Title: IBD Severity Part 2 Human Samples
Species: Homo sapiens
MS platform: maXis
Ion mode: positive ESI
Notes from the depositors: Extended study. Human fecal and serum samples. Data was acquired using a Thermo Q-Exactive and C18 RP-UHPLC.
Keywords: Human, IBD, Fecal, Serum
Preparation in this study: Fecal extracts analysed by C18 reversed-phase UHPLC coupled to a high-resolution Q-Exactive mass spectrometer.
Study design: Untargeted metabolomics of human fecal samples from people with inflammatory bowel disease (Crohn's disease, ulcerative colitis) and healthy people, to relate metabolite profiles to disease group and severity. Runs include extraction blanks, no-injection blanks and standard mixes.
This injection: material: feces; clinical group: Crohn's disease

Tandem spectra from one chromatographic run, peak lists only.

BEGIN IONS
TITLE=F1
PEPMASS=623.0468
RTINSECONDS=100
558.0148 30
541.0096 13
540.0073 100
477.9896 42
475.9972 19
457.9871 5
455.9870 17
415.9728 15
413.9770 11
393.9720 18
353.9569 4
351.9591 6
331.9546 10
290.9272 4
END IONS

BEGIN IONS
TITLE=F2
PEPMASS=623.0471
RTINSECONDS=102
558.0175 31
541.0067 10
540.0068 100
477.9904 40
475.9952 16
457.9861 5
455.9880 12
415.9726 13
413.9780 11
393.9704 19
353.9558 6
351.9627 7
331.9544 6
289.9449 5
END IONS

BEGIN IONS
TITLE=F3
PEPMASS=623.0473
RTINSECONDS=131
558.0179 35
541.0084 16
540.0067 100
477.9908 38
475.9943 24
457.9817 6
455.9869 20
415.9737 11
413.9792 13
395.9635 5
393.9733 19
353.9574 5
351.9618 10
331.9550 10
END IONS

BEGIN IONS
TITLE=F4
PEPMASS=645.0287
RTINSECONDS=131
643.2455 100
401.8061 37
END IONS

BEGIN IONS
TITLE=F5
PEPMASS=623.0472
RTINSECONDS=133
558.0176 25
541.0074 12
540.0063 100
477.9882 41
475.9937 25
457.9857 5
455.9888 17
415.9717 9
413.9772 10
393.9720 16
351.9616 7
331.9533 9
289.9438 6
END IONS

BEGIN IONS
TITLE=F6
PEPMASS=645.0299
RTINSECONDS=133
643.2454 100
603.0430 19
END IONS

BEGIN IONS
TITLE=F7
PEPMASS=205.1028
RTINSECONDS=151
170.0585 4
155.0564 4
147.0607 4
146.0613 21
144.0802 28
143.0730 45
142.0661 29
132.0818 24
131.0704 8
130.0655 33
127.0552 3
119.0691 10
118.0657 100
117.0583 36
116.0572 6
115.0543 46
105.0701 3
103.0540 5
92.0562 4
91.0552 31
84.9603 4
END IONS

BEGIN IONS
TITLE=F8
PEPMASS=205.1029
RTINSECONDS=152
170.0622 6
159.0917 4
147.0630 6
146.0603 33
145.0825 5
144.0797 25
143.0737 55
142.0653 22
141.0540 4
132.0812 25
130.0663 37
127.0564 4
119.0681 10
118.0657 100
117.0582 64
116.0611 17
115.0542 60
105.0711 3
103.0547 7
91.0547 37
90.0476 4
84.9595 5
74.0251 3
END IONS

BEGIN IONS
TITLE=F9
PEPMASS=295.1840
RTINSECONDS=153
289.0751 5
277.1645 12
218.1186 9
206.1250 12
187.0804 5
165.0865 5
158.9289 5
129.1135 8
121.0650 12
113.0738 6
112.0874 15
108.0519 11
107.0497 100
84.9497 5
84.0806 13
83.0625 6
70.0654 13
END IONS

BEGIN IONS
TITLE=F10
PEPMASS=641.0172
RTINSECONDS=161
603.0434 21
602.0325 100
546.9871 24
END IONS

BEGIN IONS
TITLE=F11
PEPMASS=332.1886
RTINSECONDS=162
231.9407 10
229.0569 10
187.1083 12
170.0602 13
160.0746 10
159.0908 30
150.0551 11
142.0854 14
136.0746 18
132.0826 13
130.0877 18
130.0677 14
129.1042 22
123.0451 13
122.0978 12
122.0752 12
120.0813 26
114.0694 13
113.0598 11
110.0717 37
97.0643 10
86.0973 25
86.0602 15
84.0818 100
84.0454 29
74.0607 18
72.0820 37
70.0660 74
END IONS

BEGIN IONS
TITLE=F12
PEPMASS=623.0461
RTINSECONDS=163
558.0161 36
541.0106 12
540.0065 100
478.9849 6
477.9906 39
475.9965 14
457.9830 5
455.9892 12
415.9705 14
413.9775 10
395.9709 5
393.9717 19
353.9527 5
351.9632 7
331.9542 7
END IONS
